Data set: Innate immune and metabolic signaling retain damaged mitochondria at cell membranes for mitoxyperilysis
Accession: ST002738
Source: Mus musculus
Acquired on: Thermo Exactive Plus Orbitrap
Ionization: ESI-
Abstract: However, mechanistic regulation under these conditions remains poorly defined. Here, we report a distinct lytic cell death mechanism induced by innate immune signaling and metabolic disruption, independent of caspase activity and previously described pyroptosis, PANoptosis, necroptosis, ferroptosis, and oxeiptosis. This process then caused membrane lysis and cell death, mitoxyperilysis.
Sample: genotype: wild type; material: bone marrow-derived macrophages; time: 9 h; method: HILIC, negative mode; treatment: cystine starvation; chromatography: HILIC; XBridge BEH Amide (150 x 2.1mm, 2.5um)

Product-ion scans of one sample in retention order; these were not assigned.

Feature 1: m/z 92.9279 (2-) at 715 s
92.9279 <999>
93.0287 <14>
93.0345 <87>

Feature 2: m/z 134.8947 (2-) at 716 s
65.0140 <22>
92.0253 <999>
134.8947 <240>

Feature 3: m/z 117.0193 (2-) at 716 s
73.0291 <999>
99.0088 <100>
99.9258 <35>
117.0194 <319>

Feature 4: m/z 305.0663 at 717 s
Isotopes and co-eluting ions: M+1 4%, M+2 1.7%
56.0427 <112>
82.0929 <130>
134.0474 <734>
135.0451 <135>
135.0507 <999>
243.1328 <191>

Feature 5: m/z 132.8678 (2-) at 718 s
63.5764 <6>
132.8680 <999>

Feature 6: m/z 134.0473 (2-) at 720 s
92.0253 <43>
107.0364 <60>
134.0473 <999>

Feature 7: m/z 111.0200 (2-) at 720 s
67.0184 <11>
111.0200 <999>

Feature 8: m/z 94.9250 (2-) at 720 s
76.9697 <21>
79.9571 <598>
94.9250 <999>

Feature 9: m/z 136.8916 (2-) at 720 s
92.0254 <19>
93.0286 <8>
93.0346 <13>
99.9258 <9>
136.8919 <999>

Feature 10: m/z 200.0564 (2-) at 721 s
59.0132 <20>
66.0344 <141>
71.0134 <25>
82.0296 <428>
91.6339 <20>
94.0297 <29>
110.0248 <999>
122.0248 <132>
140.0354 <77>
152.0355 <23>
162.8391 <67>
164.8362 <59>

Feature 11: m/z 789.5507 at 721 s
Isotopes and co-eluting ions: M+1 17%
78.9588 <564>
96.9696 <79>
134.9855 <20>
152.9960 <876>
153.9994 <60>
281.2487 <357>
282.2520 <248>
283.2643 <999>
284.2677 <776>
420.2610 <27>
437.2682 <27>
438.2719 <24>

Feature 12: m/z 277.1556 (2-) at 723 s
91.0552 <494>
130.0874 <999>
141.1035 <672>
216.1394 <134>
277.1558 <758>

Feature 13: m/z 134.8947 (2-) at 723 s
65.0140 <24>
92.0253 <999>
134.8948 <462>

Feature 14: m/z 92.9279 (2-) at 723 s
91.6338 <8>
92.9279 <999>
93.0345 <127>

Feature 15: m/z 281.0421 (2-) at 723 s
91.6333 <21>
110.0247 <711>
111.0200 <814>
140.0356 <113>
152.0354 <212>
153.0308 <69>
200.0565 <686>
243.0622 <999>

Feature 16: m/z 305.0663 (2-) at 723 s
52.0346 <163>
53.8626 <165>
54.8357 <167>
56.9909 <191>
67.8101 <190>
69.4365 <205>
75.2946 <183>
89.2452 <179>
91.8154 <170>
93.7487 <171>
111.0651 <185>
130.7919 <197>
134.0472 <898>
135.0453 <190>
135.0508 <999>
147.1999 <208>
190.3603 <215>
213.4195 <203>
213.6847 <201>
215.9445 <202>
232.7279 <256>
313.6069 <245>

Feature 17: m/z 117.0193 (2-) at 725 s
73.0291 <999>
99.0088 <105>
117.0194 <302>

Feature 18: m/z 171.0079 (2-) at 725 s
50.3890 <96>
63.0347 <114>
68.1522 <99>
68.7470 <106>
73.0291 <158>
78.9588 <138>
87.1617 <103>
91.6335 <370>
92.9766 <115>
93.6615 <108>
96.9598 <176>
99.5903 <112>
104.1470 <112>
109.0660 <139>
111.0815 <252>
115.9460 <124>
127.0765 <797>
127.1127 <124>
135.0311 <999>
136.8627 <211>
153.0923 <190>
177.4893 <141>

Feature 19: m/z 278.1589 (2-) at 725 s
91.0552 <357>
92.0586 <291>
110.0249 <54>
111.0202 <44>
130.0874 <734>
131.0907 <479>
134.0474 <17>
141.1035 <418>
142.1067 <355>
200.0567 <72>
217.1429 <190>
243.0628 <62>
278.1594 <999>

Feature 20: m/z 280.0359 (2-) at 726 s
110.0248 <366>
111.0200 <445>
111.0281 <380>
112.0234 <358>
140.0352 <50>
141.0388 <68>
152.0355 <50>
153.0312 <26>
153.0389 <147>
154.0338 <92>
183.0498 <24>
200.0567 <70>
201.0600 <564>
244.0660 <999>

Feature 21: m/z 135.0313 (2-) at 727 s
65.0140 <8>
92.0253 <362>
99.9257 <13>
107.0364 <9>
108.0397 <19>
135.0314 <999>

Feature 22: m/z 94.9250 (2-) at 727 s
76.9697 <27>
79.9571 <845>
94.9250 <999>

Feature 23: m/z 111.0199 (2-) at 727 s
67.0184 <6>
67.0296 <8>
79.9571 <16>
91.6323 <8>
111.0200 <999>

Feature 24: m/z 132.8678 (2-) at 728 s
115.0038 <5>
132.8680 <999>

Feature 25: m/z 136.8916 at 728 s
93.0346 <11>
99.9259 <11>
136.8919 <999>

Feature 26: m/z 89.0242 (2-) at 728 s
59.0133 <25>
71.0134 <29>
87.0086 <14>
89.0243 <999>

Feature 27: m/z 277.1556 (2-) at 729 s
91.0552 <520>
130.0874 <999>
141.1035 <642>
167.0828 <24>
216.1395 <152>
277.1558 <809>

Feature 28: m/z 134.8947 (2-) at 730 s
92.0253 <111>
99.9257 <14>
107.0364 <6>
108.0396 <12>
134.8947 <999>

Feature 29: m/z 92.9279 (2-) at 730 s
91.6338 <14>
92.9279 <999>
93.0345 <130>

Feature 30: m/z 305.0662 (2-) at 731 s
58.6809 <192>
70.6459 <200>
75.2445 <203>
76.5108 <220>
78.2369 <222>
81.1430 <249>
84.0599 <221>
90.2862 <218>
90.5063 <197>
102.8554 <252>
107.5202 <231>
115.3409 <220>
134.0474 <591>
135.0506 <999>
138.8708 <230>
144.2841 <264>
148.1547 <257>
209.8848 <228>
215.8530 <251>
243.5204 <265>
260.1546 <262>
277.2303 <288>

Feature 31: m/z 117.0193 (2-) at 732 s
73.0291 <999>
99.0088 <107>
117.0194 <307>

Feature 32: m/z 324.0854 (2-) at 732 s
53.9857 <587>
58.9221 <575>
77.6866 <515>
84.0055 <690>
97.8205 <572>
101.8228 <659>
121.9074 <699>
124.2402 <669>
129.8164 <661>
130.0052 <637>
134.9223 <778>
170.6042 <689>
192.0227 <719>
192.4689 <727>
215.0159 <924>
223.6732 <689>
233.5575 <999>
237.9127 <739>
258.9644 <751>

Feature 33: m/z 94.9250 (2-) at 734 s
76.9697 <30>
79.9571 <999>
94.9250 <998>

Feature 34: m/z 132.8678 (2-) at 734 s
132.8680 <999>
132.9002 <192>
133.0507 <13>

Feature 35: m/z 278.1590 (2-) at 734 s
91.0552 <348>
92.0586 <287>
130.0874 <869>
131.0907 <553>
141.1035 <483>
142.1067 <401>
217.1427 <140>
241.8287 <17>
278.1594 <999>

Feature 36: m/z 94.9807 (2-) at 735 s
76.9697 <8>
79.9571 <334>
94.9808 <999>

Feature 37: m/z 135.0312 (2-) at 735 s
92.0253 <409>
99.9258 <139>
107.0364 <68>
108.0336 <70>
108.0396 <164>
135.0313 <999>

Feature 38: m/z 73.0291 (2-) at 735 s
55.8615 <6>
56.4519 <7>
66.9056 <5>
67.9233 <5>
73.0291 <999>
76.3142 <6>
77.6263 <6>

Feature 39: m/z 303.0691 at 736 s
113.0143 <176>
127.9818 <171>
129.8312 <155>
134.0475 <999>
135.0448 <175>
135.0506 <396>

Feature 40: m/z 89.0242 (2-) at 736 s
71.0134 <36>
87.0086 <11>
89.0243 <999>

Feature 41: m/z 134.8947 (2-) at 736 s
92.0253 <35>
99.9259 <12>
107.0363 <6>
108.0334 <5>
108.0396 <15>
134.8947 <999>

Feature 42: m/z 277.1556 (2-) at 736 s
91.0552 <484>
130.0874 <999>
141.1034 <645>
167.0828 <22>
216.1393 <145>
277.1557 <804>

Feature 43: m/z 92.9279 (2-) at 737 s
91.6316 <6>
91.6343 <7>
92.9279 <999>
93.0345 <125>

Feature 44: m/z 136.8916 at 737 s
93.0345 <10>
99.9259 <14>
136.8918 <999>

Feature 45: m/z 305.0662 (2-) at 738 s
51.9265 <152>
61.3158 <166>
61.4615 <171>
64.7025 <162>
65.1547 <209>
68.8894 <171>
71.5611 <165>
78.6002 <174>
78.8967 <176>
87.8728 <183>
103.5134 <175>
109.4070 <160>
117.6025 <216>
119.3816 <192>
120.0836 <218>
134.0471 <946>
135.0506 <999>
210.5947 <227>
212.5036 <248>
239.7591 <206>
260.0703 <228>
298.9680 <235>

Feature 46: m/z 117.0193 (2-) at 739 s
73.0291 <999>
99.0088 <100>
117.0194 <315>

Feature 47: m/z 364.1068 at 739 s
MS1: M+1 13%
71.0135 <40>
115.0208 <23>
134.0473 <158>
157.0314 <69>
229.0525 <999>

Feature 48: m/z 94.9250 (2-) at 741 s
76.9697 <19>
79.9571 <408>
94.9250 <999>

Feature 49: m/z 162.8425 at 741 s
119.0502 <45>
120.0397 <8>
136.0403 <9>
162.8423 <999>

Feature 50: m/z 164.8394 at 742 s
93.0346 <8>
121.0296 <16>
164.8393 <999>

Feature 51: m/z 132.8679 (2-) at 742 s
91.6317 <18>
91.6349 <10>
132.8680 <999>

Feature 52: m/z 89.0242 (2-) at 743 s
71.0134 <28>
87.0086 <17>
89.0243 <999>

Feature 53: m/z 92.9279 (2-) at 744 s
92.9279 <999>
93.0345 <86>

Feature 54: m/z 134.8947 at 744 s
92.0253 <41>
99.9257 <15>
134.8947 <999>

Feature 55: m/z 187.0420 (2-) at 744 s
71.0134 <22>
111.0816 <7>
115.0208 <312>
125.0972 <30>
187.0421 <999>

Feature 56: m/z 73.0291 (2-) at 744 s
51.1926 <6>
55.0183 <7>
58.0355 <7>
59.2985 <8>
66.4653 <7>
73.0291 <999>
75.0530 <6>
75.5756 <7>
76.5041 <8>
87.6505 <9>

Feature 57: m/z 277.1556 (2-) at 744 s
91.0552 <426>
130.0874 <999>
141.1035 <619>
167.0829 <24>
216.1395 <165>
277.1558 <865>

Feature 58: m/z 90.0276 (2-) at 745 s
51.0133 <9>
54.6215 <10>
55.7545 <11>
62.2078 <9>
67.3186 <10>
68.9486 <11>
72.0168 <17>
74.9514 <11>
78.4860 <12>
85.1087 <12>
88.0121 <14>
90.0277 <999>
95.9765 <11>
99.1160 <11>

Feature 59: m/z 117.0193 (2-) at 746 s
73.0291 <999>
99.0088 <88>
99.9259 <28>
117.0194 <287>

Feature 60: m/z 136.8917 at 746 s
93.0345 <18>
93.0457 <74>
99.9257 <13>
136.8918 <999>
